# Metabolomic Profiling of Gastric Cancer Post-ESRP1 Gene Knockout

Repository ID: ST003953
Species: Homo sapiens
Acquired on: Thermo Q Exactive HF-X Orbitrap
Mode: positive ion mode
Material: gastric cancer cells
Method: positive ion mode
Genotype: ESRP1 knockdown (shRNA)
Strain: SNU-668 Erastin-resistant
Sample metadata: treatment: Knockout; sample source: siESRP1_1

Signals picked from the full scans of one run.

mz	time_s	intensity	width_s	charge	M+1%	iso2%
544.3388	379	5.8e6	4	1	27	-
524.2738	379	4.9e6	3	-	-	-
546.3988	379	4.9e6	4	1	34	-
528.3076	379	4.3e6	3	-	-	-
590.4250	379	4.3e6	4	1	36	-
474.2581	379	2.8e6	4	-	-	-
308.2942	379	2.6e6	4	-	-	-
338.3409	379	2.5e6	16	-	-	-
459.3281	379	1.8e6	3	-	-	-
457.3120	379	1.8e6	4	-	-	-
567.3268	379	1.6e6	2	-	-	-
387.2884	379	1.6e6	4	-	-	-
550.2892	379	1.6e6	2	-	-	-
611.3537	379	1.2e6	2	-	-	-
310.2061	379	1.0e6	4	-	-	-
499.3592	379	8.9e5	11	-	-	-
179.1037	379	8.2e5	3	-	-	-
224.1278	379	7.9e5	4	-	-	-
206.1386	379	7.7e5	3	-	-	-
487.3591	379	6.0e6	3	1	28	-
237.1455	379	5.2e6	5	-	-	-
551.3543	379	3.4e6	3	-	-	-
336.2294	379	2.4e6	4	-	-	-
82.9453	379	1.9e6	22	-	-	-
223.1537	379	1.6e6	32	-	-	-
267.1561	379	1.4e6	2	-	-	-
251.1618	379	1.1e6	6	-	-	-
215.1251	379	1.0e6	12	-	-	-
238.2162	379	9.0e5	3	-	-	-
320.2553	380	1.1e7	4	1	20	-
369.2601	380	9.0e6	5	1	19	-
516.3056	380	6.7e6	4	1	30	-
427.3022	380	4.8e6	3	1	20	-
507.3291	380	4.0e6	3	-	-	-
542.3208	380	3.3e6	5	1	34	-
214.2162	380	2.9e6	3	-	-	-
337.2729	380	2.4e6	4	-	-	-
200.1643	380	1.8e6	4	-	-	-
282.2641	380	1.7e6	7	-	-	-
570.3542	380	1.6e6	4	-	-	-
566.3202	380	1.5e6	3	-	-	-
282.1873	380	1.1e6	9	-	-	-
113.1075	380	1.0e6	14	-	-	-
298.2734	380	1.2e7	5	1	22	-
520.3387	380	1.1e7	5	1	30	-
463.3024	380	3.8e6	3	-	-	-
214.1798	380	3.8e6	3	-	-	-
502.3726	380	3.6e6	3	1	25	-
728.5212	380	2.2e6	8	-	-	-
273.1666	380	2.2e6	13	-	-	-
458.3465	380	1.9e6	6	-	-	-
295.1872	380	1.8e6	5	-	-	-
258.2424	380	1.3e6	2	-	-	-
223.1299	380	1.2e6	5	-	-	-
362.3255	380	8.5e5	4	-	-	-
356.2634	381	1.1e7	38	-	-	-
419.2743	381	3.0e6	3	-	-	-
84.0839	381	2.9e6	9	-	-	-
754.5365	381	2.9e6	13	-	-	-
173.0782	381	2.5e6	26	-	-	-
398.2823	381	2.1e6	30	-	-	-
548.2985	381	1.8e6	3	-	-	-
478.2909	381	1.8e6	4	-	-	-
444.3311	381	1.6e6	3	-	-	-
357.1463	381	1.5e6	4	-	-	-
485.2883	381	1.5e6	3	-	-	-
148.0966	381	1.4e6	19	-	-	-
217.1045	381	1.2e6	20	-	-	-
129.1022	381	1.0e6	16	-	-	-
167.1065	381	9.5e5	9	-	-	-
558.2944	381	9.3e5	3	-	-	-
127.1117	381	8.5e5	3	-	-	-
393.2085	381	7.9e5	6	-	-	-
113.0599	381	7.8e5	5	-	-	-
235.2052	381	5.8e6	3	-	-	-
531.2727	381	5.1e6	3	1	54	16
352.2450	381	4.0e6	4	1	26	-
170.1174	381	2.3e6	4	-	-	-
103.0949	381	2.0e6	23	-	-	-
153.0908	381	1.9e6	4	-	-	-
410.2659	381	1.2e6	2	-	-	-
610.1828	381	1.2e6	11	-	-	-
186.1487	381	9.7e5	3	-	-	-
449.3778	381	8.4e5	2	-	-	-
172.1330	382	1.3e7	4	1	10	-
456.4400	382	5.1e6	4	1	28	-
134.0712	382	3.7e6	24	-	-	-
368.2188	382	2.8e6	4	-	-	-
282.2969	382	2.3e6	15	-	-	-
217.1948	382	2.2e6	3	-	-	-
194.1149	382	2.1e6	3	-	-	-
155.1066	382	1.7e6	4	-	-	-
632.3566	382	1.5e6	3	-	-	-
600.4664	382	1.3e6	3	-	-	-
475.2864	382	1.1e6	3	-	-	-
329.1660	382	8.1e5	4	-	-	-
311.3130	382	4.3e6	18	-	-	-
188.1279	382	2.4e6	3	-	-	-
328.3201	382	1.6e6	2	-	-	-
768.5520	382	1.3e6	11	-	-	-
412.0228	382	1.3e6	2	-	-	-
108.0810	382	8.5e5	3	-	-	-
102.1241	382	2.4e6	16	-	-	-
482.3227	382	2.0e6	4	-	-	-
558.4357	382	2.0e6	4	-	-	-
504.3070	382	1.9e6	4	-	-	-
556.4404	382	1.8e6	3	-	-	-
337.2340	383	1.0e7	3	1	18	-
243.2103	383	5.2e6	4	1	20	-
340.2833	383	4.7e6	2	-	-	-
546.3539	383	2.7e6	5	1	38	-
131.1623	383	2.3e6	21	-	-	-
122.0965	383	1.7e6	27	-	-	-
363.2886	383	1.5e6	4	-	-	-
514.4819	383	1.2e6	13	-	-	-
528.4610	383	1.0e6	4	-	-	-
88.1277	383	9.3e5	19	-	-	-
315.2524	383	5.7e6	5	1	20	-
362.2654	383	2.7e6	3	-	-	-
324.2890	383	2.2e6	4	-	-	-
512.4146	383	2.2e6	4	-	-	-
112.8959	383	1.6e6	23	-	-	-
468.3882	383	1.6e6	3	-	-	-
359.2156	383	1.5e6	3	-	-	-
487.2894	383	1.4e6	2	-	-	-
246.1389	383	1.4e6	14	-	-	-
321.2396	383	1.3e6	4	-	-	-
149.0960	383	1.1e6	7	-	-	-
560.4192	383	1.1e6	6	-	-	-
222.1849	383	1.0e6	4	-	-	-
233.2261	383	9.3e5	3	-	-	-
729.5246	383	8.7e5	6	-	-	-
240.2318	384	1.2e7	3	1	18	-
83.0860	384	7.6e6	22	-	-	-
465.3088	384	3.1e6	3	-	-	-
371.1619	384	3.0e6	6	-	-	-
117.1468	384	2.9e6	25	-	-	-
282.2602	384	2.7e6	12	-	-	-
563.5489	384	2.5e6	8	-	-	-
530.3210	384	1.5e6	3	-	-	-
429.3177	384	3.9e6	3	-	-	-
508.3387	384	3.3e6	3	-	-	-
266.2472	384	3.1e6	3	-	-	-
336.3252	384	2.5e6	5	-	-	-
363.2246	384	2.2e6	13	-	-	-
760.5822	384	1.7e6	12	-	-	-
282.3661	384	1.7e6	17	-	-	-
248.2450	384	1.5e6	7	-	-	-
570.4564	384	1.5e6	3	-	-	-
293.2833	384	1.3e6	7	-	-	-
376.3176	384	1.1e6	2	-	-	-
312.3253	384	8.4e5	3	-	-	-
70.5688	384	8.3e5	17	-	-	-
245.1355	385	1.1e7	20	-	-	-
339.2887	385	9.5e6	7	-	-	-
535.5184	385	2.9e6	4	-	-	-
526.4298	385	1.6e6	4	-	-	-
326.3045	385	1.3e6	2	-	-	-
352.3200	385	1.2e6	2	-	-	-
387.1355	385	1.2e6	5	-	-	-
167.1541	385	1.1e6	6	-	-	-
157.1221	385	1.0e6	8	-	-	-
457.2756	385	1.0e6	5	-	-	-
454.2915	385	1.2e7	3	1	27	-
502.2897	385	8.7e6	4	-	-	-
780.5527	385	5.9e6	10	-	-	-
407.2758	385	4.8e6	3	-	-	-
476.2737	385	3.8e6	3	-	-	-
220.2135	385	2.4e6	4	-	-	-
313.2730	385	2.2e6	7	-	-	-
524.2965	385	1.7e6	3	-	-	-
528.4971	385	1.6e6	8	-	-	-
90.0553	385	1.5e6	7	-	-	-
479.3086	385	1.4e6	13	-	-	-
485.2652	385	1.3e6	2	-	-	-
417.2446	385	1.2e6	17	-	-	-
215.1250	385	1.2e6	3	-	-	-
237.2208	386	1.3e7	3	1	15	-
219.2103	386	8.2e6	5	-	-	-
385.2923	386	3.6e6	2	-	-	-
507.4873	386	1.8e6	2	-	-	-
340.2404	386	1.7e6	31	-	-	-
755.5392	386	1.7e6	4	-	-	-
469.2912	386	1.5e6	2	-	-	-
463.3382	386	1.2e6	3	-	-	-
802.5336	386	1.1e6	4	-	-	-
533.5031	386	1.3e7	3	1	39	-
484.4713	386	4.0e6	6	-	-	-
83.0495	386	2.4e6	7	-	-	-
557.5032	386	2.2e6	6	-	-	-
79.0421	386	1.3e6	4	-	-	-
200.1642	387	2.4e6	4	-	-	-
106.0653	387	2.1e6	5	-	-	-
391.2832	387	1.8e6	8	-	-	-
238.2161	387	1.0e7	4	-	-	-
107.0857	387	8.7e6	5	-	-	-
179.1792	387	8.6e6	4	-	-	-
207.1740	387	7.8e6	4	-	-	-
221.1895	387	5.0e6	3	-	-	-
262.2524	387	5.0e6	4	-	-	-
203.1792	387	3.7e6	4	-	-	-
439.3405	387	3.2e6	5	-	-	-
221.2261	387	2.9e6	5	-	-	-
140.1068	387	2.7e6	5	-	-	-
241.1136	387	2.2e6	18	-	-	-
478.3227	387	1.4e6	4	-	-	-
121.1012	388	1.4e7	13	1	11	-
161.1322	388	1.4e7	4	1	17	-
163.1479	388	1.4e7	4	1	13	-
133.1010	388	1.3e7	4	-	-	-
196.1693	388	1.3e7	4	1	12	-
123.1168	388	1.3e7	4	-	-	-
189.1635	388	1.1e7	4	-	-	-
147.1166	388	1.1e7	4	1	16	-
182.1538	388	8.7e6	5	-	-	-
93.0702	388	8.0e6	5	-	-	-
193.1585	388	7.6e6	4	-	-	-
179.1428	388	7.6e6	4	-	-	-
165.1636	388	7.1e6	4	-	-	-
181.1584	388	6.7e6	4	-	-	-
70.0648	388	6.6e6	5	-	-	-
167.1428	388	6.3e6	4	-	-	-
168.1380	388	6.2e6	5	-	-	-
165.1272	388	5.8e6	4	-	-	-
151.1115	388	5.6e6	3	-	-	-
79.0547	388	5.5e6	4	-	-	-
154.1225	388	5.4e6	4	-	-	-
151.1479	388	5.2e6	3	-	-	-
153.1272	388	5.0e6	5	-	-	-
137.0959	388	4.4e6	3	-	-	-
70.0660	388	4.2e6	4	-	-	-
131.0854	388	2.9e6	4	-	-	-
357.2671	388	2.5e6	4	-	-	-
241.2214	388	2.2e6	11	-	-	-
298.2219	388	2.0e6	16	-	-	-
136.1200	388	1.9e6	2	-	-	-
117.0700	388	1.9e6	6	-	-	-
196.2058	388	1.8e6	4	-	-	-
227.2060	388	1.7e6	9	-	-	-
80.1565	388	1.5e6	5	-	-	-
302.2446	388	9.5e6	3	-	-	-
100.0760	388	6.9e6	6	-	-	-
137.1323	388	5.6e6	5	-	-	-
385.1777	388	2.8e6	6	-	-	-
370.1586	388	2.6e6	4	-	-	-
123.0804	388	2.5e6	7	-	-	-
279.0280	388	1.9e6	3	-	-	-
472.3638	388	1.9e6	2	-	-	-
429.0875	388	1.8e6	6	-	-	-
182.1902	388	1.6e6	3	-	-	-
77.0391	388	1.5e6	4	-	-	-
80.0779	388	1.3e6	2	-	-	-
479.3332	389	6.9e6	6	1	26	-
534.2946	389	5.1e6	5	-	-	-
476.2531	389	4.3e6	3	-	-	-
203.1275	389	2.8e6	12	-	-	-
102.1085	389	2.2e6	8	-	-	-
102.1473	389	1.7e6	4	-	-	-
233.1315	389	1.7e6	5	-	-	-
126.0913	389	1.5e6	3	-	-	-
437.2336	389	1.4e6	4	-	-	-
369.2599	389	6.5e6	3	-	-	-
364.2811	389	6.1e6	3	-	-	-
477.3180	389	3.7e6	8	-	-	-
338.3409	389	3.5e6	3	-	-	-
760.5826	389	1.6e6	2	-	-	-
367.2444	390	1.4e7	3	-	-	-
518.3205	390	1.2e7	4	1	39	-
163.0724	390	9.6e6	3	-	-	-
342.2995	390	8.9e6	2	-	-	-
251.1610	390	5.6e6	3	-	-	-
179.1038	390	4.0e6	2	-	-	-
85.0782	390	2.5e6	4	-	-	-
517.3693	390	2.3e6	4	-	-	-
544.3365	390	1.4e7	4	1	34	-
512.5027	390	1.1e7	3	1	39	-
397.2787	390	8.4e6	44	-	-	-
560.3102	390	5.8e6	4	-	-	-
806.5679	390	5.8e6	4	1	40	-
383.2758	390	5.2e6	3	-	-	-
360.2559	390	4.7e6	3	-	-	-
84.0668	390	3.1e6	8	-	-	-
421.2663	390	2.9e6	19	-	-	-
503.1064	390	2.7e6	3	-	-	-
295.1872	390	2.6e6	3	-	-	-
342.2455	390	2.3e6	2	-	-	-
193.1194	390	2.0e6	2	-	-	-
98.9844	390	1.6e6	9	-	-	-
477.3906	390	1.4e6	5	-	-	-
675.5422	390	1.3e7	5	1	45	-
282.2214	390	1.1e7	3	-	-	-
339.2370	390	8.2e6	33	-	-	-
184.0730	390	4.7e6	7	-	-	-
281.1954	390	4.0e6	32	-	-	-
486.2944	390	3.7e6	2	-	-	-
225.2089	390	3.4e6	12	-	-	-
300.2894	390	3.3e6	2	-	-	-
459.3072	390	3.1e6	2	-	-	-
413.2651	390	2.8e6	8	-	-	-
429.3834	390	2.8e6	7	-	-	-
393.2967	390	2.4e6	5	-	-	-
102.1094	390	2.1e6	2	-	-	-
319.1510	390	1.8e6	20	-	-	-
436.2380	390	1.7e6	2	-	-	-
502.3135	390	1.6e6	2	-	-	-
225.1957	390	1.2e6	3	-	-	-
451.3654	391	8.1e6	5	-	-	-
752.5189	391	7.4e6	11	-	-	-
458.3831	391	3.7e6	2	-	-	-
781.5554	391	3.0e6	2	-	-	-
697.5238	391	3.0e6	3	-	-	-
435.3071	391	2.7e6	4	-	-	-
84.0955	391	2.4e6	12	-	-	-
511.5186	391	1.2e7	2	-	-	-
297.2894	391	1.2e7	2	-	-	-
316.3204	391	6.6e6	2	-	-	-
326.3051	391	3.7e6	2	-	-	-
701.5582	392	4.4e6	7	-	-	-
228.1956	392	4.3e6	6	-	-	-
581.3982	392	3.0e6	7	-	-	-
81.0533	392	2.8e6	8	-	-	-
198.2214	392	2.3e6	6	-	-	-
80.0777	392	1.9e6	2	-	-	-
704.5213	393	1.3e7	8	1	45	-
111.0806	393	7.5e6	5	-	-	-
191.1791	393	6.9e6	4	-	-	-
97.0651	393	5.6e6	5	-	-	-
205.1949	393	3.8e6	5	-	-	-
70.8196	393	3.0e6	5	-	-	-
452.3121	393	2.8e6	4	-	-	-
303.0559	393	2.4e6	14	-	-	-
80.0680	393	1.6e6	6	-	-	-
70.5687	393	1.1e7	6	-	-	-
240.2680	393	6.3e6	4	-	-	-
223.2051	393	3.5e6	5	-	-	-
702.5609	393	2.6e6	5	-	-	-
70.8206	393	2.5e6	4	-	-	-
222.5238	393	2.2e6	6	-	-	-
80.1564	393	1.6e6	7	-	-	-
70.5699	394	7.4e6	6	-	-	-
264.2683	394	5.6e6	4	-	-	-
481.3489	394	5.6e6	3	-	-	-
86.0604	394	4.7e6	4	-	-	-
125.0961	394	4.7e6	6	-	-	-
209.1897	394	4.6e6	6	-	-	-
574.5341	394	3.5e6	2	-	-	-
281.0305	394	2.5e6	5	-	-	-
177.1636	394	7.4e6	5	-	-	-
195.1742	394	4.6e6	6	-	-	-
84.0669	394	2.6e6	6	-	-	-
678.5052	394	2.4e6	4	-	-	-
757.5562	395	5.6e6	7	-	-	-
504.3051	395	4.3e6	2	-	-	-
299.3049	395	4.0e6	6	-	-	-
753.5219	395	3.8e6	8	-	-	-
480.3429	395	2.6e6	5	-	-	-
111.1170	395	2.5e6	7	-	-	-
382.2033	395	2.0e6	6	-	-	-
308.2942	395	1.4e7	5	1	28	-
442.3208	395	3.0e6	7	-	-	-
163.0387	395	2.3e6	8	-	-	-
441.3563	396	2.9e6	2	-	-	-
102.1087	396	2.3e6	5	-	-	-
275.2771	396	2.2e6	4	-	-	-
466.3367	396	4.7e6	5	-	-	-
465.3536	396	4.7e6	8	-	-	-
565.3633	396	4.4e6	2	-	-	-
291.2676	396	3.2e6	4	-	-	-
283.5356	396	3.2e6	5	-	-	-
84.0956	396	2.7e6	8	-	-	-
726.5029	396	2.0e6	7	-	-	-
103.0949	396	1.1e6	5	-	-	-
756.5529	396	1.4e7	7	-	-	-
379.2811	396	5.7e6	2	-	-	-
458.3829	396	4.9e6	3	-	-	-
581.3369	396	3.0e6	2	-	-	-
768.4924	396	2.8e6	10	-	-	-
102.1471	396	2.6e6	7	-	-	-
98.9844	396	1.4e6	3	-	-	-
100.0760	397	3.7e6	3	-	-	-
255.2507	397	2.7e6	10	-	-	-
97.1015	397	2.3e6	4	-	-	-
480.3082	397	1.8e6	5	-	-	-
357.2992	397	1.5e6	3	-	-	-
474.3528	397	1.3e6	4	-	-	-
296.2944	398	1.3e7	4	-	-	-
84.0672	398	2.5e6	4	-	-	-
344.2612	398	1.8e6	5	-	-	-
175.1480	398	1.8e6	4	-	-	-
535.5187	398	1.6e6	3	-	-	-
246.1389	398	1.5e6	3	-	-	-
526.3126	398	1.5e6	4	-	-	-
280.1774	398	1.3e6	2	-	-	-
439.3400	398	9.2e5	2	-	-	-
466.3316	398	7.7e6	4	-	-	-
778.5344	398	4.4e6	6	1	55	-
488.3106	398	4.1e6	3	-	-	-
94.0454	398	2.6e6	16	-	-	-
806.5672	398	1.9e6	6	-	-	-
303.0578	398	1.5e6	8	-	-	-
